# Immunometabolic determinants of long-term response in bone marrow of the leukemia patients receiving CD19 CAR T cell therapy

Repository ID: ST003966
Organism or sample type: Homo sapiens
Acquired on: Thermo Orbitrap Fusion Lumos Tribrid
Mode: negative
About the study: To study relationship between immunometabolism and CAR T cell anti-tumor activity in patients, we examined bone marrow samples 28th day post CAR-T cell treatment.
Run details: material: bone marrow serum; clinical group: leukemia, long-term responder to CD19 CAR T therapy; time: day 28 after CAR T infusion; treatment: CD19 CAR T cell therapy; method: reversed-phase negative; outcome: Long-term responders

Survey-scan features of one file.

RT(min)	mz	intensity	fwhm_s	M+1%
14.06	152.9786	1.7e5	62	-
14.07	135.9021	5.6e5	42	-
14.07	375.8435	2.2e5	33	-
14.07	137.8991	1.9e5	44	-
14.07	313.8689	1.7e5	60	-
14.15	389.8645	1.7e5	61	-
14.17	315.8641	8.7e5	60	-
14.18	414.0858	3.4e5	43	19
14.18	344.8668	3.3e5	61	-
14.18	127.8703	2.7e5	61	-
14.18	424.1147	2.2e5	46	-
14.23	206.9727	1.1e6	62	-
14.34	229.8743	3.5e5	61	-
14.36	275.8797	1.6e5	59	-
14.38	121.0444	3.0e5	109	-
14.39	146.9612	1.7e5	62	-
14.40	258.9157	1.7e5	61	-
14.41	115.9207	6.0e5	3	6
14.44	115.9208	5.1e5	17	8
14.56	178.9779	6.9e5	61	-
14.56	383.8515	3.0e5	58	-
14.67	256.9552	3.1e5	46	-
14.67	230.9560	2.0e5	61	-
14.67	221.8426	1.9e5	48	-
14.67	129.0557	1.7e5	107	-
14.68	199.9363	5.8e5	58	-
14.68	154.9466	3.6e5	60	-
14.68	222.9197	1.6e5	47	-
14.68	200.9404	1.5e5	57	-
14.70	144.9424	3.5e5	60	-
14.70	195.8111	3.4e5	5	-
14.70	190.9047	1.7e5	35	-
14.71	168.9462	1.6e5	60	-
14.77	328.8947	2.3e5	54	-
14.77	334.9115	2.3e5	42	-
14.81	169.9454	1.6e5	54	-
14.82	114.9517	8.8e5	54	-
14.82	170.8334	1.7e5	33	-
14.83	197.9403	9.0e5	57	9
14.83	158.9786	3.3e5	62	-
